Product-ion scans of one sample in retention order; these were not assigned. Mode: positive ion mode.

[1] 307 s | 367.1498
367.1541=100%; 166.9749=17%; 348.2530=5%; 184.1791=4%; 333.2682=4%; 191.1028=3%; 110.0780=3%; 291.2004=3%; 365.2098=3%; 258.2862=3%; 365.2912=3%; 122.0951=3%; 195.1280=3%; 99.0810=3%; 238.8452=3%; 139.0776=3%; 165.1308=3%; 175.9466=3%; 183.1816=3%; 185.1803=3%; 231.2115=3%; 347.2361=3%; 307.1790=3%; 195.1002=3%; 167.1960=2%; 229.1794=2%; 237.0921=2%; 262.2224=2%

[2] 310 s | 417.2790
417.2815=100%; 397.1573=9%; 348.1045=8%; 413.1211=7%; 333.3918=7%; 267.1700=7%; 295.1568=7%; 203.1857=7%; 342.1445=7%; 383.0499=7%; 299.2672=6%; 218.9292=6%; 314.1455=6%; 95.0459=6%; 153.0879=6%; 415.2502=6%; 381.2135=6%; 409.1611=6%; 119.0879=6%; 245.1953=6%; 178.9637=6%; 285.0555=6%; 379.1432=5%; 275.1664=5%; 121.1097=5%; 124.0824=5%; 164.0966=5%; 399.2461=5%

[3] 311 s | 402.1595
397.1579=100%; 379.1468=97%; 345.1689=68%; 361.1375=59%; 239.1307=54%; 160.9571=47%; 275.1522=47%; 178.9654=43%; 257.1411=40%; 380.1433=39%; 163.0033=34%; 196.9793=29%; 381.1405=28%; 398.1613=21%; 287.1764=17%; 191.1865=17%; 370.1491=16%; 293.1774=16%; 82.0300=16%; 139.0799=14%; 213.0705=14%; 379.2150=14%; 123.0813=14%; 185.0504=14%; 214.9883=14%; 346.1691=14%; 104.9318=13%; 109.1050=13%

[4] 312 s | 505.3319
505.3334=100%; 133.0811=11%; 317.1666=10%; 89.0575=8%; 319.1888=7%; 379.1394=7%; 125.0585=7%; 81.0702=7%; 323.1513=7%; 308.2194=7%; 147.1263=7%; 175.0950=7%; 255.1739=7%; 115.0995=6%; 199.1295=6%; 485.2841=6%; 503.2974=6%; 150.1301=6%; 229.1432=6%; 342.2034=6%; 137.1014=6%; 175.1450=6%; 127.1115=6%; 407.2792=6%; 221.1374=6%; 249.1503=6%; 159.0800=5%; 162.1014=5%

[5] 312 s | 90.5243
79.0167=100%; 88.0231=64%; 87.9985=55%; 88.2620=16%; 90.5219=15%

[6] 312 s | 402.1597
379.1454=100%; 257.1408=44%; 196.9766=37%; 361.1332=30%; 275.1505=29%; 178.9652=24%; 345.1671=24%; 258.1444=21%; 163.0018=20%; 397.1575=20%; 380.1463=20%; 239.1315=19%; 214.9902=16%; 160.9568=15%; 129.0507=12%; 293.1649=11%; 241.1300=10%; 347.1177=10%; 398.1594=10%; 183.1709=10%; 400.1815=10%; 373.2318=10%; 136.1198=9%; 285.1801=9%; 327.1602=9%; 315.2155=9%; 279.0561=9%; 381.1382=9%

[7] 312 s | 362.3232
362.3259=100%; 183.1739=10%; 120.1024=9%; 102.0895=5%; 318.3002=3%; 360.2320=3%; 275.1486=3%; 300.2896=3%; 132.0985=3%; 168.9998=3%; 99.1108=2%; 177.0705=2%; 211.0130=2%; 183.1467=2%; 258.1425=2%; 122.1040=2%; 307.1758=2%; 95.0819=2%; 356.1903=2%; 133.1017=2%; 165.1608=2%; 210.1120=2%; 250.0812=2%; 114.0927=2%; 239.1284=2%; 346.2098=2%; 356.2542=2%; 151.0754=2%

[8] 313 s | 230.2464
230.2467=100%; 212.2354=8%; 193.1601=6%; 151.1317=5%; 208.9424=5%; 207.9597=5%; 189.1311=5%; 206.9449=4%

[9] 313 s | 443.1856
379.1477=100%; 275.1514=30%; 361.1350=30%; 397.1580=28%; 257.1435=27%; 239.1316=26%; 380.1511=18%; 160.9576=16%; 196.9789=15%; 214.9884=11%; 293.1597=10%; 178.9668=10%; 338.3089=10%; 362.1365=9%; 398.1656=9%; 240.1311=8%; 307.2609=7%; 258.1414=7%; 319.0775=6%; 415.1570=6%; 363.1427=6%; 440.7656=6%; 441.3682=5%; 77.0360=5%; 189.1119=5%; 162.9998=5%; 171.0994=4%; 402.1679=4%

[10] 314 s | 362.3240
362.3255=100%; 183.1733=16%; 120.0969=11%; 178.9679=7%; 352.2533=5%; 320.9976=5%; 323.1912=5%; 133.0924=5%; 341.1638=5%; 167.0725=5%; 307.2872=5%; 345.2401=5%; 97.0647=5%; 223.1456=5%; 184.1797=5%; 257.1385=5%; 240.1307=4%; 331.1172=4%; 327.1852=4%; 352.8101=4%; 196.9756=4%; 273.1859=4%; 95.0847=4%; 244.1586=4%; 111.0406=4%; 114.0875=4%; 335.1566=4%; 102.0869=4%

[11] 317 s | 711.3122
367.1519=100%; 711.3099=24%; 368.1565=19%; 393.3089=16%; 709.4691=12%; 379.1401=9%; 437.1888=7%; 335.2991=6%; 709.4221=6%; 362.1294=5%; 361.1350=5%; 177.0563=5%; 371.3307=4%; 421.0899=4%; 369.1430=4%; 207.0991=4%; 482.7000=4%; 99.0095=4%; 468.2966=4%; 123.0424=4%; 505.2532=4%; 369.2430=4%; 388.1993=4%; 166.9762=4%; 369.1868=4%; 707.4709=4%; 199.1669=3%; 268.2638=3%

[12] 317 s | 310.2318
251.1046=100%; 139.0234=81%; 291.1967=80%; 98.1125=75%; 142.9366=75%; 185.0988=72%; 160.0048=70%; 195.1305=70%; 205.1219=70%; 239.1371=66%; 292.2062=66%; 107.0853=62%; 190.0953=53%; 292.1347=52%; 275.2023=50%; 265.1662=48%

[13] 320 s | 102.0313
88.0210=100%; 79.0190=66%; 97.0255=25%; 89.0284=22%; 84.9566=21%; 92.1271=9%; 88.9814=7%; 88.0900=5%

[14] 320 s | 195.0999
167.0694=100%; 195.0981=58%; 168.0736=39%; 153.0016=33%; 161.0792=31%; 95.0474=28%; 123.0768=27%; 140.0392=26%; 139.0306=22%; 149.0553=21%; 177.1047=21%; 189.0378=14%; 150.0667=13%; 83.0824=8%

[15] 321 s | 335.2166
335.2185=100%; 299.0815=19%; 290.1725=19%; 229.1132=17%; 275.1632=17%; 206.0868=17%; 255.2185=17%; 300.1977=16%; 308.8698=15%; 181.0840=15%; 119.0879=15%; 295.2151=14%; 296.1425=14%; 319.1960=14%; 319.2209=14%; 333.2085=14%; 317.2185=13%; 223.0892=13%; 123.1177=12%; 129.0484=12%; 277.2106=12%; 125.0954=11%; 240.2222=11%; 313.1799=11%; 215.0769=10%; 253.1811=10%; 299.2364=10%; 196.1470=9%

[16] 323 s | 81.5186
79.0205=100%

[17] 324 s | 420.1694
379.1458=100%; 418.1922=47%; 240.0804=31%; 388.1527=31%; 133.1019=29%; 162.9922=27%; 361.1384=27%; 370.2773=27%; 381.7426=27%; 393.2012=27%; 160.9532=26%; 189.0244=26%; 381.1479=26%; 399.6920=26%; 335.1533=25%; 363.1494=24%; 219.0619=24%; 307.1384=24%; 130.0951=23%; 259.7278=23%; 296.2317=23%; 404.2568=22%; 178.9701=22%; 123.0383=21%; 169.1603=21%; 203.1036=21%; 217.0752=21%; 404.1848=21%

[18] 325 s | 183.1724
109.1009=100%; 95.0848=57%; 147.0758=48%; 97.9689=47%; 85.0992=46%; 153.0856=46%; 106.0378=45%; 131.0161=45%; 183.1745=45%; 114.9587=43%; 162.0078=43%; 96.0518=42%; 143.9691=39%; 127.9700=38%; 161.9673=34%; 129.0688=31%; 122.1019=28%; 173.9803=13%

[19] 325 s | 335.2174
335.2188=100%; 220.1089=23%; 124.1180=21%; 333.2010=20%; 327.8662=19%; 291.1974=18%; 303.1291=18%; 93.0656=18%; 320.1570=18%; 135.0515=17%; 173.0915=17%; 333.1671=15%; 245.0741=14%; 318.1694=14%; 331.2299=14%; 177.1235=13%; 207.1426=13%; 221.1051=13%; 281.1013=11%; 243.9008=11%; 139.0777=10%; 306.1129=10%; 319.1998=10%; 292.1117=7%; 330.7121=6%

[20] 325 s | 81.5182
79.0172=100%

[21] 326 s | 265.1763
95.0984=100%; 218.0910=96%; 213.1114=93%; 157.0259=84%; 168.0516=67%; 231.1573=64%; 196.9814=62%; 220.1089=62%; 249.1423=61%; 252.0965=61%; 233.0767=59%; 246.1564=59%; 223.1310=51%; 225.1810=51%; 107.0526=28%

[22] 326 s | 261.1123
147.0565=100%; 222.1823=83%; 240.1144=80%; 109.0989=78%; 237.0863=70%; 194.9809=68%; 215.1734=61%; 175.0609=53%; 240.2192=53%; 243.1865=46%; 203.1348=42%; 232.0690=42%; 249.0751=41%

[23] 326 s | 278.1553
95.0828=100%; 128.0189=49%; 278.1581=27%; 151.1455=21%; 225.1003=21%; 239.1962=21%; 269.1616=20%; 207.1397=20%; 109.0995=19%; 96.0927=19%; 244.1651=19%; 201.1879=18%; 275.1601=18%; 81.0721=17%; 181.0653=17%; 129.0217=17%; 179.1023=17%; 263.1258=17%; 107.0835=16%; 143.0845=16%; 241.0929=16%; 274.9026=16%; 167.1061=15%; 238.8946=14%; 121.0638=14%; 261.2245=13%; 130.0179=13%; 152.1537=12%

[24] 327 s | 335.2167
335.2173=100%; 325.2013=20%; 324.6990=14%; 220.8092=13%; 125.0955=13%; 314.1430=13%; 156.8513=13%; 249.0971=13%; 324.1828=12%; 321.2368=12%; 257.1037=12%; 333.1810=12%; 247.1597=11%; 305.1178=11%; 211.0565=11%; 315.2544=11%; 235.1656=11%; 289.1530=11%; 333.1913=11%; 209.0863=9%; 245.0678=9%; 99.0771=9%; 275.1766=9%; 333.2062=9%; 255.0978=9%; 273.1137=9%; 204.9599=8%; 263.0839=8%

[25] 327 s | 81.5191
79.0153=100%

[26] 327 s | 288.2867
270.2781=100%; 156.9760=83%; 83.0861=74%; 263.0710=73%; 224.0386=69%; 253.1941=67%; 269.2590=67%; 272.2823=66%; 182.1032=61%; 240.2932=61%; 172.1594=60%; 216.8553=60%; 271.2805=56%; 226.2544=55%; 215.1821=52%; 240.2624=48%; 183.1764=45%; 271.1635=45%; 160.0027=44%; 142.9940=43%; 279.8047=40%; 109.1009=39%; 161.9571=37%; 197.2133=37%; 251.2029=36%; 227.0544=35%; 277.1047=33%; 247.1315=31%

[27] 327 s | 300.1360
173.9986=100%; 116.0903=88%; 254.0943=84%; 140.0064=80%; 149.1345=80%; 194.0732=78%; 177.0917=77%; 99.0811=76%; 257.0373=76%; 280.2343=70%; 298.3111=70%; 259.1475=69%; 263.1581=69%; 162.0407=68%; 250.0372=68%; 283.2576=68%; 283.1839=64%; 257.2479=62%; 281.2714=62%; 278.0165=61%; 123.1156=59%; 193.1925=59%; 281.2113=59%; 193.0681=58%; 265.2228=58%; 268.2579=57%; 252.9503=55%; 240.2284=53%

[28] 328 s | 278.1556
95.0856=100%; 81.0711=57%; 109.0996=42%; 128.0161=36%; 155.0865=32%; 261.1794=31%; 267.1376=30%; 278.1528=30%; 167.0905=29%; 259.1154=28%; 257.1393=28%; 152.1536=24%; 199.1476=24%; 96.0868=23%; 107.0834=22%; 123.1133=22%; 228.9084=22%; 196.9757=21%; 247.0845=21%; 197.0902=21%; 209.0488=20%; 131.0821=19%; 130.0110=18%; 256.1286=18%; 151.1120=18%; 191.0408=15%; 219.8254=15%; 219.1443=14%

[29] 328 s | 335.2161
335.2196=100%; 246.1874=30%; 270.8489=28%; 101.0560=25%; 255.0976=24%; 99.0830=23%; 332.1793=23%; 230.9121=22%; 333.2393=22%; 121.0660=21%; 328.6701=21%; 222.0796=20%; 249.1504=20%; 215.0682=19%; 223.1605=19%; 246.1312=18%; 263.0839=18%; 319.2031=18%; 112.0812=17%; 233.1221=17%; 275.2392=16%; 307.2141=16%; 333.2026=15%; 132.0934=15%; 179.0356=14%; 218.1231=14%; 245.0739=14%; 257.0595=14%

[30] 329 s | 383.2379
383.2370=100%; 381.2476=82%; 365.2270=51%; 292.1931=48%; 282.2726=45%; 263.1989=38%; 345.1718=38%; 366.3277=35%; 303.1774=34%; 314.1703=32%; 191.0875=32%; 341.1219=32%; 101.0620=31%; 145.0960=31%; 311.2141=31%; 342.1446=31%; 252.1089=31%; 195.1253=30%; 204.0121=30%; 251.1050=30%; 156.1392=29%; 157.1056=27%; 238.0616=27%; 343.1393=27%; 168.1470=26%; 233.1829=26%; 351.1748=26%; 354.2172=26%

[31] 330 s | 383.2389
381.2543=100%; 291.1924=69%; 178.9638=63%; 365.2335=54%; 163.0023=51%; 174.1588=45%; 282.2761=41%; 107.0876=38%; 345.1737=38%; 165.0593=37%; 167.0377=37%; 137.0525=36%; 289.0955=36%; 351.1861=36%; 373.2164=36%; 365.2043=34%; 87.0434=34%; 228.1202=33%; 273.0775=33%; 352.0780=33%; 372.7091=33%; 145.0984=31%; 183.1772=31%; 195.1365=31%; 231.0513=31%; 306.0780=31%; 319.1685=31%; 345.2181=31%

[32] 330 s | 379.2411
337.1071=100%; 377.2210=60%; 338.1038=48%; 379.2416=44%; 340.1230=20%; 180.1025=19%; 311.2388=19%; 159.1127=18%; 311.1305=18%; 175.1135=18%; 302.1630=18%; 128.0172=18%; 149.0615=18%; 225.0704=18%; 356.1640=18%; 195.1171=18%; 105.0359=17%; 142.9417=16%; 249.1505=16%; 361.1223=16%; 213.0968=16%; 311.1262=16%; 109.1030=16%; 333.1740=16%; 361.2224=16%; 166.1093=15%; 198.0974=15%; 241.0156=15%

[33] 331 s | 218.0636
195.0479=100%; 105.0329=73%; 197.0125=33%; 204.0567=26%; 179.0010=23%; 160.9899=22%; 215.0243=16%; 196.1176=14%; 186.0425=9%; 106.0361=7%; 177.0374=7%; 188.7890=6%; 105.0623=6%; 207.0618=6%; 207.1539=6%; 195.1698=5%; 163.0022=5%; 216.0236=5%; 187.0484=4%; 198.0749=4%; 92.8622=4%; 205.1336=4%; 119.1487=4%; 189.1173=4%; 196.0451=4%; 161.0187=4%; 180.0036=4%; 182.9844=4%

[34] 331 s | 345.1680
105.0317=100%; 149.0581=99%; 163.0040=71%; 345.1671=51%; 308.2972=50%; 343.2423=42%; 343.0802=36%; 97.1020=35%; 144.9936=33%; 267.0219=32%; 241.2257=29%; 240.2306=27%; 285.0232=27%; 326.3038=26%; 227.1262=24%; 205.0681=23%; 209.1121=23%; 290.0233=22%; 110.0968=22%; 165.0030=21%; 181.0208=21%; 214.2459=21%; 329.2296=21%; 228.1231=21%; 343.3000=20%; 95.0847=20%; 163.0708=20%; 196.9831=20%

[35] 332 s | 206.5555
105.0334=100%; 195.0460=96%; 204.0546=73%; 178.9969=56%; 197.0107=48%; 160.9892=44%; 197.0591=32%; 184.1901=30%; 196.0425=25%; 125.1375=25%; 84.9576=23%; 186.0395=23%; 83.0841=22%; 194.0894=22%; 177.1178=19%; 100.9929=18%; 106.0415=18%; 167.0053=18%; 139.1079=16%; 165.0564=16%; 97.1018=15%; 151.9864=14%; 179.9952=13%

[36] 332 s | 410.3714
410.3734=100%; 376.3201=36%; 338.3403=15%; 367.3672=13%; 393.3469=13%; 348.3240=12%; 377.3205=10%; 367.1532=10%; 333.3141=9%; 350.3370=7%; 133.0873=6%; 95.0839=6%; 306.2445=6%; 111.1165=6%; 369.0327=6%; 377.3873=5%; 339.3506=5%; 326.1487=5%; 404.7241=5%; 349.3348=5%; 195.1722=5%; 151.1001=5%; 295.1495=4%; 205.1988=4%; 231.2112=4%; 378.3230=4%; 369.1347=4%; 209.1836=4%

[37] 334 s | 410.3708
410.3729=100%; 376.3210=35%; 348.3220=16%; 338.3358=15%; 377.3231=13%; 367.3665=8%; 333.3184=8%; 367.1611=7%; 137.1314=6%; 213.2184=5%; 349.3254=5%; 135.1142=5%; 109.1012=5%; 224.1959=5%; 321.3146=4%; 393.3461=4%; 282.2763=4%; 403.2160=4%; 153.1517=4%; 254.2936=4%; 212.2025=4%; 133.0993=4%; 168.1389=4%; 177.1612=4%; 95.0863=4%; 249.1216=4%; 283.1932=4%; 280.2685=4%

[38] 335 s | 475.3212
475.3222=100%; 405.1613=95%; 423.1707=42%; 387.1523=41%; 369.1402=32%; 351.1316=27%; 406.1611=27%; 428.1809=23%; 429.1733=22%; 446.1916=21%; 287.1989=19%; 370.1436=19%; 222.9725=16%; 389.1407=16%; 410.1536=16%; 457.2789=15%; 432.1808=15%; 371.1387=15%; 473.3541=15%; 433.2407=14%; 393.1571=13%; 459.2571=13%; 224.9716=12%; 401.2007=12%; 407.1570=12%; 392.1632=12%; 319.1671=11%; 439.2264=11%

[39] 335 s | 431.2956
431.2989=100%; 349.1408=20%; 405.1613=20%; 367.1481=17%; 261.1630=17%; 225.1525=15%; 243.1613=15%; 387.1510=13%; 369.1414=13%; 249.1124=12%; 350.1644=12%; 396.1619=12%; 189.1253=12%; 410.1699=12%; 133.0627=12%; 222.9657=11%; 267.1568=11%; 145.0670=11%; 211.0879=10%; 269.1756=10%; 162.1063=10%; 350.1979=10%; 368.1389=10%; 421.1923=10%; 423.1801=10%; 113.0566=10%; 281.1908=9%; 370.1337=9%

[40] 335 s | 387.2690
387.2729=100%; 282.2832=33%; 201.1447=18%; 267.2336=17%; 371.2527=17%; 367.1459=16%; 361.6986=15%; 100.0859=13%; 163.0084=13%; 245.1490=13%; 327.7035=13%; 348.6986=12%; 127.1067=12%; 349.7697=12%; 371.2581=12%; 211.1486=12%; 145.0994=12%; 267.0917=12%; 305.1868=11%; 329.1859=11%; 339.3558=11%; 263.2319=11%; 116.0644=11%; 120.0846=10%; 159.0698=10%; 225.0820=10%; 325.2187=10%; 385.1655=10%

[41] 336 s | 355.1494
355.1538=100%; 331.1949=28%; 332.1897=17%; 313.1863=16%; 142.9393=12%; 209.0830=8%; 190.1118=7%; 99.0769=7%; 167.1083=7%; 276.1310=6%; 125.1286=6%; 254.0842=6%; 123.1175=6%; 137.1362=6%; 91.0496=6%; 329.9011=6%; 144.9376=5%; 259.2143=5%; 265.2473=5%; 235.0553=5%; 113.0545=5%; 171.0730=5%; 81.0683=5%; 143.9354=5%; 177.0913=5%; 147.0803=5%; 177.0225=5%; 314.1873=5%

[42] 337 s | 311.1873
99.1143=100%; 293.2034=81%; 272.1241=75%; 85.0998=73%; 116.0944=71%; 296.0941=65%; 128.1612=62%; 169.1910=61%; 123.0800=60%; 295.2320=58%; 111.1265=57%; 149.0564=57%; 150.0568=57%; 153.0951=53%; 229.0887=53%; 143.0057=52%; 185.1178=52%; 183.1410=51%; 184.0687=51%; 259.2014=50%; 114.1320=49%; 155.1731=49%; 265.2214=49%; 121.0964=48%; 195.1056=47%; 268.2522=47%; 227.0599=46%; 211.1746=44%

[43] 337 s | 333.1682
253.2114=100%; 333.1635=23%; 149.0605=22%; 331.1966=16%; 229.0797=13%; 137.1268=11%; 301.0840=10%; 315.3103=10%; 314.3357=10%; 220.1202=10%; 298.1077=10%; 99.0393=9%; 298.2452=9%; 89.0546=9%; 313.1904=9%; 253.2567=8%; 254.2171=8%; 187.1434=8%; 224.1245=8%; 150.0592=8%; 220.1734=8%; 254.2501=8%; 279.2351=8%; 331.1385=8%; 212.8757=7%; 245.0704=7%; 289.2370=7%; 290.1347=7%

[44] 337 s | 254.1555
254.1561=100%; 128.0151=58%; 235.2048=17%; 210.0799=15%; 223.1041=14%; 209.1126=14%; 245.1140=14%; 137.1292=13%; 234.1165=13%; 129.0184=13%; 170.1242=13%; 110.0089=12%; 235.1682=12%; 97.0626=11%; 232.1163=11%; 111.1223=10%; 111.0114=10%; 139.1173=10%; 109.0986=10%; 130.9976=9%; 195.1139=9%; 159.1149=8%; 97.0960=7%; 176.9007=5%; 232.0746=4%

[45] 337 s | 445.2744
445.2775=100%; 387.2751=20%; 383.1320=18%; 325.2744=11%; 379.1404=11%; 427.2300=10%; 367.1522=10%; 443.7173=9%; 137.1362=9%; 337.1924=8%; 427.3493=8%; 130.1584=8%; 157.1000=8%; 102.0546=8%; 149.0540=8%; 177.1072=8%; 191.1104=8%; 292.0362=8%; 310.6767=8%; 363.3168=8%; 201.9815=7%; 171.1381=7%; 234.1104=7%; 301.2222=7%; 224.1632=7%; 406.2111=7%; 282.2697=7%; 344.1755=7%

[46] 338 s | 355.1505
355.1527=100%; 331.1933=35%; 142.9376=31%; 313.1789=24%; 125.0925=15%; 286.1149=12%; 121.0988=9%; 334.1480=9%; 237.1473=9%; 185.0233=8%; 151.0215=8%; 320.2456=8%; 336.2578=7%; 299.2080=7%; 171.0081=7%; 198.1841=7%; 227.0578=7%; 276.1941=7%; 143.9379=7%; 200.1052=6%; 263.2354=6%; 334.1953=6%; 265.1763=6%; 247.0437=6%; 294.2855=6%; 303.2362=6%; 353.2376=6%; 171.0654=6%

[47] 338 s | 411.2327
411.2361=100%; 338.3376=33%; 393.3389=28%; 245.1361=26%; 369.1709=24%; 377.3239=24%; 256.1030=21%; 270.0829=19%; 355.1507=19%; 277.2369=19%; 199.1648=19%; 389.2249=18%; 358.3229=17%; 398.2406=17%; 313.2995=17%; 303.3021=17%; 368.1606=17%; 377.1404=17%; 409.2435=17%; 227.1981=16%; 87.0396=16%; 140.1169=16%; 183.0496=16%; 248.1523=16%; 381.7033=16%; 243.1751=16%; 264.2373=16%; 358.2945=16%

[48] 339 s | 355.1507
355.1530=100%; 313.1813=36%; 142.9371=25%; 273.1895=10%; 190.0931=10%; 329.2010=10%; 331.1900=10%; 263.2399=9%; 237.1629=9%; 320.2603=8%; 155.1040=8%; 249.0721=8%; 152.0433=8%; 161.1300=8%; 130.0543=8%; 161.0012=8%; 121.0955=8%; 198.0751=8%; 267.9712=8%; 308.1080=7%; 222.1451=7%; 243.1028=7%; 165.1284=7%; 91.0530=7%; 157.0933=7%; 231.0545=7%; 131.0863=7%; 185.0235=7%

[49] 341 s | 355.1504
355.1532=100%; 331.1928=19%; 142.9396=16%; 275.1898=11%; 187.0240=11%; 79.0615=10%; 85.1047=9%; 209.0432=9%; 100.1179=9%; 315.1343=9%; 87.0434=8%; 105.0685=8%; 155.1090=8%; 193.1566=8%; 318.7021=8%; 155.0668=8%; 185.0316=8%; 153.0535=7%; 309.2163=7%; 338.2025=7%; 139.1129=7%; 171.1281=7%; 174.9872=7%; 215.1150=7%; 328.2736=7%; 175.0925=7%; 258.1489=7%; 245.0584=6%

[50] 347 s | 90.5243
88.0233=100%; 79.0150=62%; 79.9949=26%; 88.0003=21%; 79.0454=4%

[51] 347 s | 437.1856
437.1883=100%; 355.2878=77%; 341.2670=71%; 261.1716=59%; 243.1576=39%; 435.2477=38%; 375.2392=38%; 331.2114=37%; 223.1341=36%; 287.1892=36%; 225.1534=34%; 332.2203=25%; 399.1748=23%; 342.2787=23%; 144.0786=22%; 181.7833=22%; 357.2338=22%; 371.7138=20%; 350.2349=19%; 415.6838=19%; 421.3227=19%; 430.1927=17%; 151.1156=17%; 185.1232=17%; 262.1769=17%; 420.0491=17%; 133.0832=17%; 160.0098=17%

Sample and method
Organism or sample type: Homo sapiens
Mass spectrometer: maXis
Method: maXis Impact, ESI positive
Time: 4 months after first collection (Time2)
Extract: ethanol-water (1:1)
Material: hand skin swab
Title: Trace detection 10 volunteers 4 months later Time2
Accession: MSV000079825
